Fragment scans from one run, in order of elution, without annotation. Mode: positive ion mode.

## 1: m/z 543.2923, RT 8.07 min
88.030, 391
121.097, 451
123.109, 293
129.057, 239
133.087, 320
183.136, 228
191.111, 299
196.098, 304
210.117, 282
211.136, 266
228.132, 271
233.078, 614
241.136, 223
253.070, 261
313.273, 255
375.214, 228
379.315, 244
385.921, 326
420.233, 239
423.344, 223
509.378, 407
510.389, 337
531.330, 250
539.001, 413
539.043, 228
540.428, 228
541.387, 293
543.292, 999

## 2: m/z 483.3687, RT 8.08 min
97.101, 350
125.098, 300
131.084, 340
133.081, 285
169.018, 241
189.110, 285
227.130, 217
239.239, 236
240.143, 212
240.239, 295
245.908, 221
249.151, 217
267.150, 271
283.171, 202
316.086, 305
337.268, 271
357.334, 212
358.188, 251
411.336, 526
437.372, 261
449.063, 221
463.398, 458
465.339, 290
466.264, 241
480.411, 217
481.279, 226
481.380, 477
483.376, 999

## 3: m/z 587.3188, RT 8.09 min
96.090, 187
111.118, 172
150.015, 164
173.139, 225
179.184, 158
225.220, 280
248.239, 207
252.264, 169
255.139, 166
262.259, 301
266.244, 275
276.695, 181
280.263, 412
281.269, 216
298.274, 356
300.282, 161
312.259, 248
313.253, 169
331.267, 164
520.372, 164
532.471, 272
532.521, 169
533.477, 178
550.482, 318
551.486, 278
568.493, 999
569.494, 391
587.315, 844

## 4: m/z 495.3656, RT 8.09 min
128.981, 133
139.045, 92
175.115, 146
183.101, 60
183.136, 92
184.946, 137
207.111, 119
229.136, 125
243.073, 58
248.925, 112
283.178, 98
296.186, 104
315.280, 108
326.175, 52
357.154, 69
381.269, 110
420.242, 65
432.354, 87
435.833, 73
447.358, 67
447.409, 60
453.302, 96
472.190, 79
477.347, 96
479.394, 127
493.348, 83
493.395, 87
495.365, 999

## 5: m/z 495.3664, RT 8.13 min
129.093, 117
133.087, 184
144.979, 198
171.011, 114
175.128, 145
181.086, 134
195.111, 126
205.025, 120
226.951, 106
239.131, 120
266.254, 137
289.086, 165
300.885, 117
325.052, 142
340.873, 142
351.164, 126
387.329, 151
425.351, 154
427.461, 145
441.378, 117
457.387, 156
458.834, 126
459.370, 162
479.396, 112
480.394, 145
482.260, 126
493.369, 120
495.366, 999

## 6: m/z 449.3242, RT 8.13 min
107.085, 320
127.149, 220
134.101, 215
138.979, 215
187.025, 244
195.127, 239
249.188, 339
270.840, 301
282.806, 258
302.809, 172
315.193, 205
328.314, 196
345.237, 167
391.388, 368
392.313, 249
396.324, 210
401.334, 225
407.330, 244
413.338, 249
415.248, 258
429.209, 253
432.420, 172
434.377, 177
435.351, 172
446.396, 177
447.287, 268
447.343, 253
449.323, 999

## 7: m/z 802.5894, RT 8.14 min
99.115, 558
121.101, 519
133.090, 792
177.109, 519
201.170, 999
205.120, 986
211.046, 753
235.057, 779
239.026, 558
289.170, 545
300.809, 584
346.804, 623
350.870, 597
397.853, 571
410.800, 558
418.267, 662
451.328, 584
465.230, 688
468.267, 532
479.161, 532
540.317, 623
548.714, 558
597.341, 571
605.683, 584
705.495, 545
727.366, 792
754.458, 558
767.542, 584

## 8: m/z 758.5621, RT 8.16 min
112.119, 270
133.087, 295
155.184, 190
162.915, 249
169.044, 257
177.141, 312
178.113, 253
189.173, 249
202.014, 207
209.084, 202
221.142, 257
273.142, 207
335.212, 198
402.406, 240
414.305, 219
467.308, 236
481.248, 207
571.284, 228
615.404, 207
621.049, 181
653.902, 223
661.495, 261
662.485, 236
686.132, 303
689.453, 190
737.097, 236
754.544, 169
758.560, 999

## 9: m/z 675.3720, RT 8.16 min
80.947, 207
147.054, 155
158.160, 165
162.909, 152
163.045, 142
167.073, 162
177.125, 152
197.144, 194
199.147, 343
224.874, 175
231.138, 152
262.163, 165
283.121, 165
331.177, 236
331.264, 142
342.236, 158
353.145, 142
375.303, 213
382.897, 142
455.383, 145
481.196, 145
522.523, 155
538.365, 168
540.368, 213
551.394, 175
555.405, 168
659.429, 145
675.373, 999

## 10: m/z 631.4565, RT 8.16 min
109.100, 999
125.133, 556
139.110, 708
140.066, 594
157.104, 847
165.092, 531
184.891, 544
226.131, 784
241.112, 911
242.863, 734
256.251, 658
260.803, 632
301.064, 518
312.165, 544
324.278, 658
339.184, 531
345.802, 632
379.353, 544
425.347, 518
431.296, 544
450.796, 518
456.265, 683
561.231, 607
577.477, 670
595.453, 607
611.426, 708
611.608, 797
629.487, 683

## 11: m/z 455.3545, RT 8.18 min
109.106, 419
123.116, 999
125.133, 419
127.076, 467
137.130, 725
138.142, 612
139.033, 419
152.158, 588
159.127, 492
173.121, 411
189.122, 564
193.198, 467
207.134, 419
209.159, 395
221.119, 435
225.168, 532
241.198, 492
243.181, 467
257.188, 459
263.168, 645
269.224, 451
271.201, 846
303.186, 773
313.219, 411
395.327, 661
413.266, 500
437.328, 435
453.252, 564

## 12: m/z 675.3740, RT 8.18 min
87.981, 152
155.103, 129
158.976, 206
181.119, 195
227.128, 160
307.190, 180
316.228, 152
339.250, 129
358.158, 180
419.268, 132
423.332, 140
435.381, 140
438.339, 169
447.274, 206
484.372, 189
485.365, 132
536.932, 195
537.369, 129
548.719, 177
555.421, 369
556.467, 157
595.473, 223
605.410, 206
608.285, 163
636.527, 129
670.374, 172
672.503, 149
675.374, 999

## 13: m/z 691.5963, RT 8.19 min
108.015, 152
123.122, 198
133.087, 152
151.013, 210
173.119, 164
175.033, 161
190.897, 142
201.119, 186
227.253, 182
234.159, 198
244.877, 145
253.136, 148
261.006, 182
309.288, 189
335.230, 167
336.287, 173
360.230, 142
409.352, 152
413.221, 145
463.402, 152
531.372, 145
532.418, 192
587.163, 173
595.453, 148
612.509, 158
613.519, 152
653.481, 192
691.593, 999

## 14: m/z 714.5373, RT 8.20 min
133.088, 312
134.996, 273
140.069, 322
153.163, 258
171.113, 560
176.818, 249
177.108, 327
223.137, 283
264.266, 268
276.193, 292
295.065, 229
317.066, 258
334.357, 322
377.247, 278
379.346, 288
392.889, 385
403.252, 317
420.034, 317
441.404, 239
468.194, 336
480.974, 229
512.836, 283
617.471, 404
618.470, 341
618.575, 258
664.878, 219
711.488, 219
714.537, 999

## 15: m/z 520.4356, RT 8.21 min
97.101, 949
113.098, 483
181.124, 616
228.123, 866
283.171, 583
331.304, 266
332.949, 949
354.758, 583
366.966, 816
380.780, 982
380.908, 782
384.174, 599
411.207, 516
431.098, 816
442.344, 633
463.817, 916
474.838, 916
477.128, 999
478.779, 966
482.514, 500
484.354, 466
485.308, 866
518.460, 549

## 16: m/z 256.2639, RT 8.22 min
82.072, 221
109.100, 274
128.956, 235
141.988, 187
203.191, 282
205.809, 143
232.940, 135
233.903, 217
239.134, 139
242.172, 221
251.922, 235
256.266, 999

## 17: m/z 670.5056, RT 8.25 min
89.059, 307
112.060, 316
133.086, 220
141.170, 247
166.049, 211
171.118, 211
177.117, 202
213.241, 202
247.134, 284
247.175, 202
278.982, 298
301.209, 211
331.184, 188
353.059, 206
387.231, 188
389.252, 229
407.246, 257
416.290, 243
475.340, 188
531.354, 197
533.422, 234
586.763, 238
608.691, 247
622.437, 252
633.456, 188
651.449, 206
667.479, 261
670.510, 999

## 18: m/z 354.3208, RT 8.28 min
101.044, 999
109.100, 722
140.962, 768
142.088, 246
177.167, 783
194.917, 353
195.195, 799
211.064, 722
214.122, 384
216.927, 645
297.070, 692
313.297, 568
321.763, 891
326.832, 200
331.296, 522
335.303, 476
349.316, 645

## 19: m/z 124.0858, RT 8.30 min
93.901, 201
124.086, 999

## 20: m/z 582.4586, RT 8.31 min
81.033, 206
84.029, 250
87.048, 255
99.117, 274
111.115, 230
133.087, 651
149.128, 220
161.119, 250
162.107, 304
183.098, 220
205.102, 260
218.087, 235
223.166, 274
243.153, 348
315.287, 309
409.306, 274
424.706, 230
443.326, 211
470.377, 220
514.976, 264
537.441, 220
537.475, 211
544.266, 235
546.360, 211
567.692, 215
579.064, 269
579.438, 313
582.461, 999

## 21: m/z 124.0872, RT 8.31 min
97.069, 110
107.060, 152
124.089, 999

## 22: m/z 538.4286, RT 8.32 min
80.949, 266
89.059, 205
144.073, 238
166.087, 238
177.109, 262
200.950, 177
205.102, 218
280.817, 177
283.181, 318
298.916, 189
299.296, 278
311.168, 189
315.242, 210
344.325, 189
393.243, 185
400.812, 185
404.882, 214
448.738, 181
480.747, 185
493.407, 181
494.990, 201
519.465, 222
521.442, 201
524.912, 177
526.995, 177
529.508, 278
532.188, 214
538.429, 999

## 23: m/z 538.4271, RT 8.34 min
89.060, 212
111.115, 140
125.879, 162
185.010, 190
186.118, 209
197.082, 162
215.062, 149
223.133, 203
250.256, 143
271.251, 174
280.165, 149
283.181, 187
284.812, 165
300.306, 143
306.163, 168
309.179, 165
327.828, 149
335.951, 146
343.321, 184
377.217, 146
426.040, 168
490.674, 216
494.424, 152
512.434, 146
521.433, 165
530.854, 162
534.989, 203
538.429, 999

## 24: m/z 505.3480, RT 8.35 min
156.035, 204
177.114, 160
184.889, 195
252.873, 284
273.063, 235
274.734, 62
274.856, 62
296.265, 191
355.776, 178
357.274, 293
371.814, 195
385.328, 111
388.832, 133
389.303, 115
447.400, 107
467.136, 151
468.361, 226
476.918, 53
482.780, 200
485.400, 218
489.481, 133
490.828, 133
502.885, 129
505.349, 999

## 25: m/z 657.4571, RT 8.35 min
87.940, 504
125.094, 999
133.088, 547
135.077, 382
171.089, 634
177.165, 608
213.113, 382
226.944, 478
227.128, 478
279.184, 478
289.160, 495
296.251, 617
383.199, 556
383.329, 573
386.218, 469
393.980, 426
401.213, 487
401.242, 573
469.353, 530
476.775, 460
479.344, 478
507.397, 547
518.134, 460
552.496, 426
597.327, 487
623.488, 391
639.434, 678
640.439, 417

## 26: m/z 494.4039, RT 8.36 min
77.037, 353
89.063, 389
98.941, 227
123.113, 222
133.085, 207
151.964, 207
157.084, 242
177.122, 247
184.892, 379
203.185, 298
211.238, 343
239.145, 671
242.933, 272
243.178, 328
249.204, 293
251.191, 298
293.840, 212
365.949, 237
397.785, 232
424.322, 323
445.350, 313
449.382, 999
449.450, 444
450.387, 444
477.370, 278
479.457, 262
492.839, 227
494.404, 616

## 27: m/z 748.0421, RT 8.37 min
89.060, 375
90.992, 402
99.081, 436
115.073, 905
133.095, 362
143.006, 422
146.092, 389
167.106, 483
177.108, 449
184.883, 409
186.897, 382
188.111, 389
237.134, 429
244.162, 382
245.225, 362
253.187, 449
269.954, 389
296.337, 490
311.080, 389
339.235, 557
352.324, 463
418.357, 422
483.356, 375
496.327, 449
523.341, 362
538.410, 402
645.495, 630
748.038, 999

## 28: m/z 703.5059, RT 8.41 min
89.057, 295
117.088, 290
133.085, 331
135.097, 396
139.075, 301
175.135, 408
177.112, 804
189.121, 290
251.182, 284
259.110, 449
279.130, 284
291.816, 319
292.067, 425
293.213, 301
307.162, 408
370.806, 390
377.207, 290
402.306, 295
421.244, 337
543.380, 313
552.346, 343
670.315, 372
694.982, 662
695.494, 999
695.986, 343
700.503, 307
701.475, 479
703.512, 709

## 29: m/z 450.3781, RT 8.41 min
81.031, 288
89.066, 557
111.119, 264
133.083, 178
135.107, 341
161.111, 240
169.196, 245
175.114, 216
185.982, 187
195.126, 317
205.102, 226
215.126, 264
223.139, 327
239.146, 365
241.942, 197
273.187, 279
299.286, 240
301.205, 197
314.173, 250
314.758, 283
317.196, 197
327.691, 255
388.859, 226
405.352, 999
406.359, 307
435.326, 245
435.367, 255
450.378, 264

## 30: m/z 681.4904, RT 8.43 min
89.073, 272
96.069, 319
102.068, 356
117.085, 277
125.086, 319
133.087, 441
134.090, 291
166.087, 370
175.093, 272
177.109, 455
193.106, 277
273.247, 305
295.697, 277
337.216, 295
363.834, 319
379.307, 324
391.734, 272
402.134, 300
405.318, 385
443.757, 281
643.506, 272
672.978, 882
673.472, 455
673.978, 446
674.486, 300
679.433, 497
679.477, 295
681.492, 999

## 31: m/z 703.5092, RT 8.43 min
89.060, 404
102.068, 420
127.145, 396
133.090, 626
158.070, 389
175.141, 484
177.115, 555
221.139, 412
285.124, 404
328.256, 444
329.242, 721
333.122, 412
336.188, 396
341.299, 484
376.262, 436
381.789, 460
393.203, 404
401.227, 563
489.433, 476
534.446, 491
562.423, 444
667.477, 396
667.580, 468
695.494, 476
696.012, 420
699.989, 436
701.531, 587
703.508, 999

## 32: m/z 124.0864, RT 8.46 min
124.088, 999

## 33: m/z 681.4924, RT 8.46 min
89.062, 192
93.073, 244
102.066, 288
111.115, 204
117.090, 216
145.103, 232
165.095, 200
166.095, 220
175.115, 188
199.091, 220
220.767, 192
221.281, 188
330.243, 208
367.202, 188
399.266, 240
409.210, 204
413.213, 240
422.331, 224
465.852, 200
549.305, 232
629.459, 236
635.512, 268
643.452, 208
664.482, 352
673.486, 224
675.395, 292
679.464, 843
681.494, 999

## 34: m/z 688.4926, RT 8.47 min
117.090, 140
124.084, 179
126.100, 134
143.025, 154
169.083, 156
171.102, 256
187.109, 131
189.113, 367
209.084, 134
227.128, 999
245.137, 247
267.124, 161
317.161, 138
357.778, 150
380.237, 127
397.222, 678
398.218, 145
415.233, 671
416.237, 455
483.368, 798
484.369, 127
652.078, 140
653.463, 304
654.458, 412
686.468, 170
686.521, 134
686.585, 129
688.489, 245

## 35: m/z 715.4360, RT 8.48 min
88.976, 41
121.982, 48
135.077, 57
135.118, 42
137.092, 46
167.106, 39
217.149, 41
233.075, 144
234.080, 47
234.767, 46
271.095, 53
271.207, 40
294.069, 43
301.212, 40
305.176, 41
318.164, 48
397.226, 46
401.254, 39
409.326, 40
446.345, 42
459.199, 100
459.438, 42
478.322, 47
581.070, 67
680.483, 42
712.471, 46
713.264, 41
715.436, 999

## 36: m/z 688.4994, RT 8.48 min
97.097, 148
125.095, 338
127.073, 182
185.137, 146
189.115, 151
189.120, 138
199.021, 151
211.046, 143
221.124, 161
225.094, 148
227.129, 999
228.130, 346
314.286, 138
397.221, 541
398.231, 174
415.235, 726
416.232, 312
418.263, 143
457.421, 200
483.366, 502
484.373, 200
485.385, 198
631.506, 148
653.458, 393
654.465, 161
655.458, 213
671.462, 148
688.490, 424

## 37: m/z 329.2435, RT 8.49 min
131.091, 999
149.057, 760
211.202, 224
264.890, 552
281.187, 597
284.826, 373
293.231, 581
313.296, 671

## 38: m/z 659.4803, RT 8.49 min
89.064, 666
97.099, 616
100.085, 425
117.088, 508
133.086, 508
140.064, 524
175.117, 416
179.115, 500
184.054, 416
210.115, 441
243.172, 441
247.171, 633
259.165, 441
273.099, 475
295.697, 458
314.096, 400
329.832, 391
336.228, 408
355.787, 416
369.174, 400
378.328, 591
440.384, 400
473.240, 425
624.487, 458
650.974, 400
651.971, 475
657.373, 450
659.490, 999

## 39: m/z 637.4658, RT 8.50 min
124.088, 414
125.131, 460
133.086, 367
175.036, 453
183.104, 445
207.094, 367
216.128, 531
226.941, 382
253.085, 382
297.244, 382
311.290, 531
330.247, 398
350.818, 578
447.303, 375
451.336, 500
476.376, 367
503.326, 476
570.808, 429
597.331, 445
600.635, 468
621.400, 367
628.956, 562
629.948, 382
630.976, 460
631.928, 398
635.401, 414
635.458, 757
637.462, 999

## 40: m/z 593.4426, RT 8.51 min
89.062, 666
90.977, 508
97.099, 543
99.121, 579
134.092, 500
144.075, 570
147.129, 500
167.178, 570
168.045, 639
175.099, 526
177.126, 639
186.134, 587
199.119, 535
215.141, 526
221.142, 596
317.699, 543
318.228, 570
333.772, 526
406.772, 596
451.327, 605
459.289, 964
576.402, 543
584.927, 902
585.430, 999
585.929, 552
587.409, 561
591.467, 561
593.438, 719

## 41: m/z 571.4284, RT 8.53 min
87.042, 317
89.060, 742
95.010, 317
102.068, 307
111.121, 257
133.086, 549
177.114, 524
252.169, 272
255.288, 351
284.162, 262
287.108, 302
287.685, 366
331.159, 302
336.757, 406
340.224, 381
341.340, 287
366.258, 267
370.879, 321
391.200, 302
400.824, 341
427.305, 262
436.775, 594
455.357, 361
525.284, 297
527.990, 311
563.423, 539
563.916, 302
571.420, 999

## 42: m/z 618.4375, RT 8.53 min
127.147, 653
133.086, 999
161.084, 666
171.092, 832
184.889, 717
221.133, 679
239.143, 589
283.271, 602
284.812, 653
335.219, 512
336.753, 602
369.797, 653
391.188, 512
410.365, 845
440.731, 538
481.309, 832
501.491, 704
539.994, 666
557.437, 615
586.464, 743
599.559, 538
599.666, 589
606.926, 666
609.421, 819
610.409, 704
615.462, 679
615.947, 679
616.487, 628

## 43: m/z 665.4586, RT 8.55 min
95.082, 168
107.085, 151
121.062, 168
136.072, 151
197.096, 161
227.202, 238
228.135, 245
277.870, 196
281.191, 193
284.803, 165
329.234, 158
373.826, 224
384.018, 217
395.051, 186
413.266, 144
425.044, 168
452.807, 175
457.375, 179
505.351, 196
507.085, 144
554.883, 189
618.723, 147
624.308, 140
628.508, 165
635.419, 165
658.608, 161
663.469, 403
665.457, 999

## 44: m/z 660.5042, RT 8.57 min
115.124, 645
133.086, 527
163.073, 572
165.049, 463
173.150, 436
227.154, 509
239.245, 581
245.138, 536
265.188, 500
273.158, 427
281.711, 436
317.225, 427
321.855, 545
341.343, 445
369.236, 599
387.240, 999
455.374, 445
456.372, 490
483.367, 472
494.845, 454
505.336, 481
590.458, 454
608.417, 445
612.179, 545
625.460, 718
626.470, 726
640.510, 645
657.477, 472

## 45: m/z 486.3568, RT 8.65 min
89.060, 308
99.042, 308
118.075, 327
133.086, 298
141.168, 284
151.116, 284
177.111, 469
188.106, 294
211.133, 999
212.138, 417
232.125, 317
243.885, 308
254.146, 582
274.178, 365
287.176, 298
298.885, 440
340.217, 379
340.716, 336
351.200, 729
351.761, 436
397.243, 289
441.311, 388
466.874, 289
475.861, 331
476.354, 303
477.338, 393
477.845, 327
483.357, 388

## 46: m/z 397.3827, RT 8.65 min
80.943, 761
90.979, 761
95.086, 925
125.035, 865
139.146, 641
184.891, 626
204.186, 835
250.861, 626
254.228, 89
260.951, 641
270.975, 641
271.259, 611
284.843, 686
301.275, 507
315.171, 776
324.189, 626
338.346, 522
361.174, 999
365.744, 925
368.971, 253
380.815, 656
381.292, 894
395.304, 373
395.371, 850

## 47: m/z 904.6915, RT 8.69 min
90.984, 553
133.086, 353
141.162, 407
165.013, 346
177.106, 346
232.155, 469
237.161, 377
280.914, 369
301.137, 338
319.797, 346
404.934, 430
437.910, 423
445.833, 369
464.810, 369
466.835, 346
504.357, 407
508.388, 423
589.438, 476
592.499, 461
631.736, 384
648.392, 584
696.203, 446
734.515, 377
776.008, 484
835.566, 384
860.265, 430
884.668, 338
904.684, 999

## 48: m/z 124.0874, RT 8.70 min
123.091, 197
123.965, 174
124.035, 130
124.088, 999
124.121, 53

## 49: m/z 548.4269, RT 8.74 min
115.113, 932
115.128, 943
116.114, 595
117.095, 763
123.080, 729
173.161, 999
184.205, 572
188.100, 696
215.123, 740
229.922, 696
233.180, 886
243.181, 685
280.874, 561
287.010, 572
290.734, 954
307.747, 729
320.871, 561
322.237, 628
341.938, 617
347.280, 830
365.307, 673
405.318, 696
415.276, 606
535.559, 673
540.395, 584
540.904, 595
540.987, 696
542.468, 685

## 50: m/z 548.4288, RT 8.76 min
108.031, 196
115.109, 999
117.091, 610
173.154, 403
185.132, 203
193.148, 189
203.159, 182
226.947, 171
231.206, 233
232.196, 211
233.182, 243
269.722, 254
270.219, 222
278.085, 200
281.207, 247
288.829, 222
289.229, 203
327.759, 182
368.788, 211
402.864, 178
408.317, 178
464.373, 207
465.324, 171
485.781, 174
537.011, 211
538.018, 178
539.906, 189
546.833, 247

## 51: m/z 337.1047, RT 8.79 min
82.943, 185
97.103, 278
133.093, 358
151.091, 327
201.997, 296
209.945, 351
220.862, 296
252.880, 185
256.917, 321
268.262, 339
276.147, 333
296.330, 284
313.878, 148
319.286, 296
321.324, 401
337.106, 999

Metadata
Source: Homo sapiens
Acquired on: maXis
Material: skin swab, Foot
Clinical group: healthy
Treatment: common beauty products applied
Method: C18 positive ESI, maXis Q-TOF
Time: week 6.5
Data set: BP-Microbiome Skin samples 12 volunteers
